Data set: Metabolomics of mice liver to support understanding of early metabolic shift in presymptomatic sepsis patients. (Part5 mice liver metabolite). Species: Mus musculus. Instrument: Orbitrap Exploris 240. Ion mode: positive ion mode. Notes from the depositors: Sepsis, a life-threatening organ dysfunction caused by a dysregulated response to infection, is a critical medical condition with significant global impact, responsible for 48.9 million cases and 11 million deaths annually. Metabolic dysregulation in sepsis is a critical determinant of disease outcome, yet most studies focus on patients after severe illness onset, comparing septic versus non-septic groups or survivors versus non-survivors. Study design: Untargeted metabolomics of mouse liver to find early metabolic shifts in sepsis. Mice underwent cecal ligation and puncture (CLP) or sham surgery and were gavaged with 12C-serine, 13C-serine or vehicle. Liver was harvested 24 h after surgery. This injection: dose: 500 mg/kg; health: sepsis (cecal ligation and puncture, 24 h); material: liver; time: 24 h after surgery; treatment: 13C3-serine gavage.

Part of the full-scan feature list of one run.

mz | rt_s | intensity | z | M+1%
345.250 | 345 | 2.6e5 | - | -
379.724 | 345 | 2.3e5 | - | -
361.208 | 345 | 2.0e5 | - | -
494.264 | 346 | 7.7e5 | 2 | 44
365.182 | 346 | 4.2e5 | - | -
369.219 | 346 | 3.9e5 | - | -
558.324 | 346 | 3.6e5 | 1 | 22
505.255 | 346 | 3.5e5 | 2 | 47
372.170 | 346 | 2.1e5 | - | -
281.150 | 346 | 1.9e6 | 1 | 14
273.174 | 346 | 6.2e5 | - | -
80.049 | 346 | 6.0e5 | - | -
545.341 | 346 | 4.4e5 | - | -
359.240 | 346 | 3.4e5 | - | -
430.229 | 346 | 2.6e5 | 2 | 51
638.799 | 346 | 2.6e5 | - | -
283.127 | 346 | 2.5e5 | - | -
304.187 | 346 | 2.4e5 | - | -
350.153 | 347 | 1.3e6 | 1 | 15
302.160 | 347 | 1.1e6 | 1 | 16
423.224 | 347 | 9.5e5 | 1 | 24
360.213 | 347 | 8.7e5 | - | -
279.134 | 347 | 5.9e5 | 1 | 15
473.308 | 347 | 4.8e5 | - | -
446.272 | 347 | 3.9e5 | - | -
448.782 | 347 | 3.7e5 | 1 | 24
595.324 | 347 | 2.3e5 | - | -
332.182 | 347 | 2.3e5 | - | -
531.326 | 347 | 2.2e5 | - | -
460.949 | 347 | 2.0e5 | - | -
202.107 | 348 | 1.7e6 | - | -
282.143 | 348 | 1.2e6 | 1 | 12
90.055 | 348 | 1.1e6 | - | -
258.074 | 348 | 7.3e5 | - | -
352.187 | 348 | 6.3e5 | - | -
184.097 | 348 | 5.4e5 | - | -
629.670 | 348 | 4.5e5 | 3 | 103
415.737 | 348 | 3.6e5 | 2 | 44
598.307 | 348 | 3.0e5 | 2 | 61
290.171 | 348 | 2.3e5 | - | -
382.197 | 348 | 8.6e5 | 1 | 23
269.159 | 348 | 4.5e5 | 1 | 11
501.754 | 348 | 3.9e5 | 2 | 64
379.197 | 348 | 2.6e5 | - | -
591.299 | 348 | 2.3e5 | - | -
333.156 | 348 | 2.2e5 | - | -
259.105 | 348 | 2.2e5 | - | -
179.070 | 349 | 1.7e6 | - | -
206.139 | 349 | 1.3e6 | 1 | 11
459.256 | 349 | 6.6e5 | 2 | 52
517.275 | 349 | 5.7e5 | 2 | 60
136.076 | 349 | 5.1e5 | - | -
429.725 | 349 | 4.5e5 | - | -
104.053 | 349 | 3.1e5 | - | -
137.060 | 349 | 3.1e5 | - | -
579.344 | 349 | 3.0e5 | 2 | 50
350.173 | 349 | 2.5e5 | - | -
669.349 | 349 | 2.4e5 | - | -
331.198 | 349 | 2.1e5 | - | -
265.122 | 350 | 1.8e6 | 1 | 9
652.855 | 350 | 9.5e5 | 2 | 40
288.192 | 350 | 4.3e5 | - | -
402.211 | 350 | 2.9e5 | 2 | 39
365.234 | 350 | 2.9e5 | - | -
657.357 | 350 | 2.5e5 | 1 | 61
404.193 | 350 | 2.2e5 | - | -
247.129 | 350 | 1.0e6 | - | -
652.605 | 350 | 6.3e5 | 2 | 109
143.118 | 350 | 6.1e5 | - | -
458.309 | 350 | 6.0e5 | 1 | 22
297.144 | 350 | 4.9e5 | - | -
211.105 | 350 | 4.0e5 | - | -
340.150 | 350 | 4.0e5 | - | -
362.132 | 350 | 3.2e5 | - | -
409.244 | 350 | 2.9e5 | 2 | 55
869.804 | 350 | 2.5e5 | 3 | 119
593.809 | 350 | 2.3e5 | 2 | 65
254.094 | 350 | 2.0e5 | - | -
477.234 | 351 | 8.6e5 | 1 | 26
120.081 | 351 | 7.0e5 | - | -
523.257 | 351 | 6.9e5 | - | -
659.372 | 351 | 6.5e5 | 1 | 37
300.155 | 351 | 3.9e5 | - | -
354.195 | 351 | 3.6e5 | - | -
471.256 | 351 | 3.1e5 | - | -
245.090 | 351 | 3.1e5 | - | -
501.314 | 351 | 3.1e5 | - | -
568.809 | 351 | 2.8e5 | 2 | 62
346.197 | 351 | 2.7e5 | - | -
448.942 | 351 | 2.5e5 | - | -
373.256 | 351 | 2.4e5 | - | -
104.071 | 351 | 2.2e5 | - | -
572.259 | 351 | 2.1e5 | 2 | 68
373.244 | 352 | 1.7e6 | 1 | 18
405.271 | 352 | 1.4e6 | - | -
157.133 | 352 | 1.1e6 | - | -
274.176 | 352 | 7.2e5 | - | -
185.128 | 352 | 5.9e5 | - | -
610.808 | 352 | 5.9e5 | 2 | 62
437.285 | 352 | 3.8e5 | 3 | 70
